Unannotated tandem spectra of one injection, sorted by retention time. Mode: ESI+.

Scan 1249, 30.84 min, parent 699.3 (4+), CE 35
630.0 35
663.0 38
679.4 62
683.7 100
809.6 45
852.2 42
870.4 44
871.3 58
889.9 91
944.6 40

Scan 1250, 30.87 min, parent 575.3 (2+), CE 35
469.3 15
555.3 11
557.3 25
565.5 11
566.6 12
595.3 24
694.4 23
823.5 14
937.6 100
938.7 14

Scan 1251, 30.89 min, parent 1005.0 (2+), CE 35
860.7 21
874.5 20
934.2 23
959.8 21
972.7 26
987.3 70
1765.2 22
1766.0 100
1766.9 93
1767.7 35

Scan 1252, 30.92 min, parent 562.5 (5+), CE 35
501.2 20
505.1 21
538.2 31
544.3 25
634.9 85
650.4 100
668.1 38
674.9 23
675.5 20
706.3 59

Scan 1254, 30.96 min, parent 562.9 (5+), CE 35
501.3 30
538.1 22
634.7 63
635.6 51
646.0 26
650.6 100
668.4 50
675.5 37
706.1 38
706.9 34

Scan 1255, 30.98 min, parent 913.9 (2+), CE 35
704.4 10
722.5 10
791.4 39
809.5 29
887.2 20
891.0 8
896.0 100
1000.4 31
1017.9 7
1018.5 14

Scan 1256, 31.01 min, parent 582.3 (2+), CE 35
213.0 13
482.2 15
564.3 30
569.5 16
573.2 16
595.3 27
708.5 26
837.5 13
951.5 100
952.6 15

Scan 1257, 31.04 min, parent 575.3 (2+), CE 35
469.3 11
555.2 11
557.0 13
557.6 15
565.7 10
566.5 17
595.4 28
694.4 27
937.5 100
938.6 21

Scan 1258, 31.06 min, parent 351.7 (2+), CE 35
217.1 28
245.0 55
333.1 19
334.1 5
344.1 21
359.2 47
360.2 4
458.3 100
459.4 10
605.4 20

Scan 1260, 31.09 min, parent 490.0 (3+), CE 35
369.8 18
401.3 49
419.3 63
428.2 37
477.9 100
514.4 65
534.5 61
590.9 27
613.5 65
855.5 23

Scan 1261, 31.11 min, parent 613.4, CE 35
213.1 31
271.2 34
281.1 24
326.2 37
384.3 63
411.3 15
578.5 19
579.4 16
595.6 55
596.5 100

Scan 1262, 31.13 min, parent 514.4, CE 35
156.0 12
175.1 50
227.0 27
271.1 49
288.2 10
384.3 11
479.4 27
480.4 16
496.4 21
497.4 100

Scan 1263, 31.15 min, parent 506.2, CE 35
235.1 27
277.1 57
288.2 27
294.2 15
332.1 100
350.2 46
408.3 28
434.3 79
462.3 47
489.3 50

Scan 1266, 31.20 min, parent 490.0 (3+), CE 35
288.2 18
401.3 51
419.4 68
428.3 45
477.9 100
514.4 62
534.4 60
591.1 36
613.5 66
855.5 25

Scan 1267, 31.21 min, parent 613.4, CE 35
213.0 32
271.2 32
281.1 27
326.1 43
384.2 64
411.3 15
578.5 17
579.5 15
595.5 34
596.5 100

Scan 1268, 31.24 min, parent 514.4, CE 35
156.0 10
175.1 49
199.2 10
227.2 21
271.1 50
384.3 15
479.4 28
480.5 16
496.3 25
497.3 100

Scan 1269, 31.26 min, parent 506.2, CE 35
235.1 28
277.1 59
288.1 30
294.2 16
332.1 100
350.1 54
408.3 30
434.3 84
462.3 50
489.3 55

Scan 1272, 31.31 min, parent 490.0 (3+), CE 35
369.8 24
401.3 60
419.3 71
428.3 44
477.9 100
514.5 66
534.5 73
591.1 34
613.4 69
855.5 27

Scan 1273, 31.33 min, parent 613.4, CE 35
213.1 28
271.1 31
281.1 20
326.1 42
384.3 59
411.4 13
578.5 17
579.6 14
595.5 48
596.5 100

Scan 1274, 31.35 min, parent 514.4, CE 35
156.1 12
175.1 47
227.0 24
271.2 53
384.4 13
479.4 28
480.5 16
495.5 10
496.6 30
497.5 100

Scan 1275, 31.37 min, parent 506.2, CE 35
235.1 25
277.1 61
288.3 22
332.1 100
350.3 48
408.3 29
434.3 78
462.3 49
488.2 17
489.3 60

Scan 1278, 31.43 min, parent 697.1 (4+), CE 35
660.0 77
672.4 52
740.2 73
806.8 89
809.5 54
858.8 100
866.0 62
866.6 60
939.5 64
940.1 73

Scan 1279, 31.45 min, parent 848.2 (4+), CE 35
745.7 12
778.0 13
782.5 17
943.2 58
954.8 18
976.9 100
1009.8 75
1010.4 24
1042.8 77
1043.4 33

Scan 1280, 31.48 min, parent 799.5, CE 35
286.1 25
381.2 32
384.4 18
399.2 33
494.4 34
512.4 27
769.4 25
780.7 26
781.6 100
782.6 67

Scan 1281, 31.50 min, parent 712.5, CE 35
267.2 32
312.1 52
384.3 36
425.2 42
497.3 43
506.3 32
677.5 32
693.9 46
694.7 100
695.6 97

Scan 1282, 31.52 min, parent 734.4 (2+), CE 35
277.2 19
506.3 66
715.9 24
716.8 23
962.7 100
963.7 33
1174.7 53
1175.7 28
1293.9 18
1311.8 32

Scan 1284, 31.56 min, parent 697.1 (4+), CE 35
595.5 35
626.9 32
660.1 69
672.5 32
740.0 39
806.6 47
809.5 37
858.8 69
866.2 83
939.7 100

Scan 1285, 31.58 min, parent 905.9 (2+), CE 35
631.4 24
706.4 30
793.5 100
794.5 31
887.7 86
888.6 69
1000.5 43
1001.5 15
1018.5 16
1019.6 14

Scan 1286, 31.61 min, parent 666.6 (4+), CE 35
595.4 100
634.8 55
653.7 72
655.7 52
658.2 51
793.6 52
817.4 85
820.6 55
826.6 88
856.0 74

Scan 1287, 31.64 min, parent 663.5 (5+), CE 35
623.9 13
645.2 15
651.6 15
689.4 16
714.4 18
735.1 15
739.6 48
759.8 32
764.4 100
961.9 15

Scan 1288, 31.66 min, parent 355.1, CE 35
267.1 100
284.9 15
336.4 3
337.2 8
338.7 4

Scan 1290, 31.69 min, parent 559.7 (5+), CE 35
497.6 29
538.3 19
547.1 19
581.0 28
630.0 100
642.2 25
646.7 83
663.1 45
671.5 36
701.4 50

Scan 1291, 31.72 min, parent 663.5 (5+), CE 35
623.9 17
651.7 18
654.4 14
689.3 12
709.7 13
714.2 19
734.9 16
739.5 49
759.8 28
764.3 100

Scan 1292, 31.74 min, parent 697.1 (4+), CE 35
597.4 59
660.0 90
672.5 89
675.9 47
740.2 58
806.7 81
809.6 51
858.8 100
866.2 94
939.5 63

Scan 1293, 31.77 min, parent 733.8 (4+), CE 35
506.2 26
661.8 18
694.9 30
716.2 14
809.8 14
851.5 12
864.3 16
897.4 100
962.7 45
1174.8 18

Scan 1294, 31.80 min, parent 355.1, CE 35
254.1 2
267.0 100
284.9 15
336.3 3
337.1 8
338.3 2
339.1 4

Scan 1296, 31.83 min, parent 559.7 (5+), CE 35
497.6 33
547.3 24
581.2 32
629.9 94
630.7 34
642.1 29
646.7 100
662.9 39
671.4 32
701.5 49

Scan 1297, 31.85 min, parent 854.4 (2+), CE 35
610.3 46
697.4 78
725.9 32
782.5 45
836.0 22
836.6 64
901.4 26
958.5 71
1045.5 79
1132.6 100

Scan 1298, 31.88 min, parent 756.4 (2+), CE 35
506.2 10
649.7 11
707.1 25
726.4 8
728.4 10
738.4 100
900.5 30
1001.6 11
1088.7 27
1187.7 10

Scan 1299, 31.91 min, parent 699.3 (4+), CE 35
630.0 56
663.0 49
681.4 41
683.7 100
809.6 49
861.8 42
870.4 43
871.1 69
944.0 45
944.8 44

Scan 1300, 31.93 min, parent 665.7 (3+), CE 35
617.3 17
646.8 26
647.4 39
648.4 28
650.7 12
655.8 15
712.2 44
788.3 29
792.0 100
877.0 26

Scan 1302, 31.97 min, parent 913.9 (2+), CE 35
722.4 31
791.4 14
809.4 100
887.3 26
895.9 42
896.6 12
1000.4 44
1018.5 14
1035.6 10
1087.5 9

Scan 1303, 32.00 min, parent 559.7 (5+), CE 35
497.6 43
581.0 42
629.7 54
630.4 94
642.2 27
646.8 100
663.4 37
671.6 42
701.4 60
809.6 26

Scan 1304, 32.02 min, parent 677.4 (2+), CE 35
563.9 74
575.4 100
579.3 40
610.0 35
618.9 61
659.4 67
668.5 38
816.6 32
921.4 48
1034.6 39

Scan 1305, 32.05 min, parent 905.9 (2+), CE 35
706.4 11
791.5 6
792.6 7
793.5 24
809.5 11
869.4 11
886.8 8
887.7 100
1000.4 20
1018.3 6

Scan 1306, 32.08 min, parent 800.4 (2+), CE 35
364.3 48
494.2 35
781.6 43
782.6 100
783.6 44
1015.5 39
1103.6 74
1104.6 57
1244.7 40
1347.9 33

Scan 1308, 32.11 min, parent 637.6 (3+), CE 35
244.1 10
481.3 6
530.9 10
588.4 4
703.5 7
776.1 6
785.1 16
825.6 9
834.6 100
851.4 7

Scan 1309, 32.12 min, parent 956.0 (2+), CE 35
694.6 29
703.6 16
785.2 16
834.7 15
901.8 29
1175.6 33
1176.7 16
1568.7 15
1667.8 100
1668.9 76

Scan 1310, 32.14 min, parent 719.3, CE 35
610.4 6
648.3 10
661.4 3
673.5 5
674.4 3
689.5 14
691.4 100
701.4 13
702.4 6

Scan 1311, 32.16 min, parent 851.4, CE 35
328.1 53
346.1 26
491.1 100
509.3 37
580.3 24
590.2 59
607.5 45
608.3 56
736.4 39
833.5 31

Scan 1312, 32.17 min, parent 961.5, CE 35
719.5 10
804.5 46
815.5 10
832.5 61
852.5 24
870.6 10
916.5 11
933.5 100
943.5 42
944.5 38

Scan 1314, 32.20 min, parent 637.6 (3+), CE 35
244.1 17
481.4 12
530.8 18
703.6 11
776.1 11
785.1 28
825.6 14
834.4 100
835.0 55
851.4 12

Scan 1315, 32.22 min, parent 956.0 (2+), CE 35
694.6 21
703.7 18
776.2 23
901.8 26
1060.7 14
1175.7 36
1176.7 14
1568.8 13
1667.8 100
1668.8 70

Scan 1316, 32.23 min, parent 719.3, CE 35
610.4 5
648.3 10
661.6 2
673.5 6
674.4 3
689.4 14
691.4 100
701.4 12
702.4 6

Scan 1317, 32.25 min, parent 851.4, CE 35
328.1 66
346.1 27
491.2 100
509.2 46
580.3 30
590.2 70
607.4 44
608.2 74
736.4 60
833.4 39

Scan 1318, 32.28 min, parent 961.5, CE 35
719.4 12
804.5 46
815.5 10
832.4 56
852.5 22
870.5 11
916.5 9
933.6 100
943.5 41
944.5 39

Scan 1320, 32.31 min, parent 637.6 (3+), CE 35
244.2 10
343.2 5
481.4 8
531.0 14
703.5 7
775.9 6
785.1 18
825.8 10
834.6 100
851.5 8

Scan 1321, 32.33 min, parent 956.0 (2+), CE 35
694.6 22
703.6 14
736.3 14
776.1 26
901.8 24
1175.7 30
1176.7 14
1568.7 14
1667.9 100
1668.9 64

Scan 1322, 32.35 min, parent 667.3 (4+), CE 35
528.5 45
587.2 58
620.3 60
640.5 40
806.5 100
807.2 50
809.5 41
819.1 39
880.1 94
880.7 62

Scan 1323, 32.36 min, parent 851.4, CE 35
244.1 24
328.1 55
346.2 25
491.1 100
509.3 34
590.1 66
607.3 47
608.3 68
736.4 48
833.5 37

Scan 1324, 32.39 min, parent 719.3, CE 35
610.5 5
648.0 4
648.6 7
661.5 2
673.4 5
674.4 3
689.4 13
691.4 100
701.4 13
702.4 6

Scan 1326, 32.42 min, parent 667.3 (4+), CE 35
528.5 27
587.2 36
620.2 41
640.4 33
651.7 23
726.7 27
806.7 100
809.6 24
819.1 22
880.2 82

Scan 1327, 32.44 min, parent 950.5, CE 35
491.1 22
560.2 30
590.3 60
607.5 37
608.4 60
689.3 100
707.4 44
736.4 85
931.8 25
932.6 41

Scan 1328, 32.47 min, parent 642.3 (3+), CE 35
506.2 93
598.2 21
612.3 19
619.6 20
623.3 63
624.0 70
624.7 100
626.4 29
629.7 23
632.6 42

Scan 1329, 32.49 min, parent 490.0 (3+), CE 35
401.2 100
419.3 71
428.3 43
471.2 32
472.2 30
477.8 86
514.5 66
534.6 71
591.0 37
613.5 70

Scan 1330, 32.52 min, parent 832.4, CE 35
718.6 4
719.4 20
723.4 4
786.5 4
787.5 4
804.5 100
813.8 2
814.5 10
815.5 5

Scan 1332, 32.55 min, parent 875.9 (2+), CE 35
377.3 52
547.4 80
660.4 46
745.0 44
773.5 37
844.0 31
1056.7 100
1204.5 42
1341.8 36
1374.6 67

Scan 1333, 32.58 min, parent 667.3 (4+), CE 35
454.9 33
587.2 58
620.2 46
640.3 38
647.0 28
651.6 60
726.6 31
806.6 99
819.0 31
880.1 100

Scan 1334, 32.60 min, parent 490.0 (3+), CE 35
401.2 100
419.4 66
428.4 39
471.2 35
472.2 29
477.8 87
514.4 68
534.3 56
591.1 30
613.5 70

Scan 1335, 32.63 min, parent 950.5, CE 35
491.1 24
560.3 35
590.4 45
607.4 20
608.3 74
671.5 20
689.2 100
707.5 51
736.4 87
932.4 71

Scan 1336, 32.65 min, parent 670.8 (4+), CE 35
507.2 34
617.2 28
623.2 82
653.3 41
661.5 40
810.0 25
860.8 55
883.4 32
934.3 100
935.1 36

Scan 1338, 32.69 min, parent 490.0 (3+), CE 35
401.3 86
419.4 63
428.3 49
472.2 33
478.0 100
514.5 67
534.3 55
591.1 37
613.5 79
855.5 29

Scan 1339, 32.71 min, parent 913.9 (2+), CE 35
722.5 30
791.5 13
809.4 100
810.5 32
887.4 25
895.9 40
896.6 40
1000.5 42
1001.5 12
1018.4 21

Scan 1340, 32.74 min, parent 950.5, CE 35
560.2 34
590.4 50
607.6 38
608.4 54
688.8 28
689.5 100
707.4 66
736.4 87
931.6 26
932.5 58

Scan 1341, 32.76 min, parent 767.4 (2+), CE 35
402.3 29
515.4 26
539.3 60
638.9 100
748.5 24
749.6 80
758.4 85
890.7 72
977.6 93
1276.7 90

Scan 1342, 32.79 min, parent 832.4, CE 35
718.7 6
719.4 17
723.5 5
786.4 4
787.6 4
804.5 100
813.7 4
814.5 10
815.5 5

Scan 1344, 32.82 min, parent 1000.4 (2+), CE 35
357.4 8
855.9 15
929.4 25
969.6 6
981.8 14
982.7 26
983.7 18
1643.6 18
1738.8 23
1756.7 100

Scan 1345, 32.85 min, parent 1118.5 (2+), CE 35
528.1 9
855.2 25
956.5 12
959.7 19
1037.4 23
1038.1 12
1690.9 22
1692.0 15
1708.9 100
1709.9 47

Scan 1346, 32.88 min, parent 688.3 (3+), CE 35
606.9 10
664.1 9
670.3 30
671.4 14
675.7 8
852.0 11
861.0 22
901.4 13
910.6 100
1013.6 9

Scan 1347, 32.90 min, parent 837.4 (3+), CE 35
506.3 36
806.4 38
807.4 47
819.4 100
820.3 39
825.8 38
897.4 40
1003.4 46
1026.4 38
1154.4 91

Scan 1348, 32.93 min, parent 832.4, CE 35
444.3 3
630.6 3
718.6 4
719.4 21
723.6 5
787.6 5
804.5 100
813.6 4
814.5 12
815.5 6

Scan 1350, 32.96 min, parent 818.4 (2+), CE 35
530.4 17
645.5 14
658.4 24
760.4 62
801.0 33
873.6 32
960.5 100
1073.6 90
1186.8 18
1344.8 37

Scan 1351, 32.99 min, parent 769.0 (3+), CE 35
529.5 62
692.6 71
706.1 55
757.7 62
759.6 77
841.7 76
877.6 88
972.3 56
1029.1 100
1029.8 91

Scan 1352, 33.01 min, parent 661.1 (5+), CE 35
627.4 4
643.3 10
746.8 4
751.2 6
778.7 5
779.5 11
783.4 17
784.0 100
996.0 5
1001.5 4

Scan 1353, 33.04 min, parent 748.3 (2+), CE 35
435.3 26
585.6 63
730.4 62
731.3 52
734.4 100
735.7 45
862.5 59
1009.5 49
1010.5 28
1169.6 33

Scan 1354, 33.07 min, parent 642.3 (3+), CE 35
506.2 84
605.9 30
611.4 29
623.3 50
624.2 100
625.2 27
626.5 27
633.4 23
658.2 26
841.5 24

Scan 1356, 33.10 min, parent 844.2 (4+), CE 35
710.1 8
745.7 18
778.5 8
937.9 57
954.8 21
971.4 62
972.0 16
1004.5 100
1037.1 24
1037.7 96

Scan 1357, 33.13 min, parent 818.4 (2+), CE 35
645.4 20
658.3 24
760.4 64
800.4 32
801.2 46
873.6 32
960.6 100
1073.6 90
1186.7 21
1344.8 36

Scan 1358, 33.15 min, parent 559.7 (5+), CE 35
175.1 27
497.4 25
515.4 41
524.4 28
541.4 67
542.4 100
543.5 30
630.3 31
646.6 33
701.5 29

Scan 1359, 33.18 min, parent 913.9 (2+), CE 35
722.5 28
791.6 17
809.3 100
810.5 37
887.3 39
895.9 78
896.7 41
1000.4 47
1018.5 18
1087.6 15

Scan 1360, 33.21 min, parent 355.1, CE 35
267.0 100
285.0 14
326.3 5
327.2 2
336.3 3
337.1 11
338.2 2
339.1 4

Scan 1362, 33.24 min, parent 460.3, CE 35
158.1 4
175.1 20
229.1 5
268.1 5
271.1 12
381.3 9
416.3 27
425.3 11
442.3 100
443.3 39

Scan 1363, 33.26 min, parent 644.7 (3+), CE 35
572.2 100
578.2 66
608.5 16
617.4 14
632.9 20
690.9 33
691.6 13
747.7 25
798.2 48
820.5 17

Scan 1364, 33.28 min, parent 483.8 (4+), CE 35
446.2 21
452.5 33
456.7 48
458.7 19
460.4 100
461.3 18
678.6 47
687.4 49
688.1 21
736.9 18

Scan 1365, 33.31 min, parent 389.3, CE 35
175.1 100
187.2 17
215.0 12
254.9 16
310.2 34
345.2 80
353.2 14
354.1 16
371.2 26
372.2 22

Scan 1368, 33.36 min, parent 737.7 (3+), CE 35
403.3 49
663.4 44
711.1 72
726.5 63
791.5 49
896.6 60
905.2 93
997.8 52
1024.5 45
1033.3 100

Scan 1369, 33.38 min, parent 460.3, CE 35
175.1 23
229.1 4
268.1 5
271.1 11
381.3 9
382.2 4
416.4 24
425.3 12
442.3 100
443.3 37

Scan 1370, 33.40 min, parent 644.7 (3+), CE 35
572.2 100
578.2 65
617.3 17
627.1 32
633.0 17
690.9 32
747.6 27
798.2 62
820.6 18
866.9 16

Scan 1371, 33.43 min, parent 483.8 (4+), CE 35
424.7 41
446.5 40
452.3 39
456.9 45
460.4 100
465.2 72
466.2 36
474.4 95
678.9 41
687.7 74

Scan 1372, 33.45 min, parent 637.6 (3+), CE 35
435.3 13
506.3 16
552.1 36
602.5 14
619.4 58
620.4 100
623.1 13
624.0 10
628.5 60
834.6 13

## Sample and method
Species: Homo sapiens
MS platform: Thermo LTQ XL
Material: sweat
Fraction: gel slice C
Method: gel loaded with 2ug_Protein
Treatment: exercise on treadmill
Run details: chromatography: Reversed phase; Easy-Spray PepMap 50µm x 150µm, 100Å, 2µm
Dataset: The in-gel proteomic characterization of exercise-induced sweat - (part III)
Repository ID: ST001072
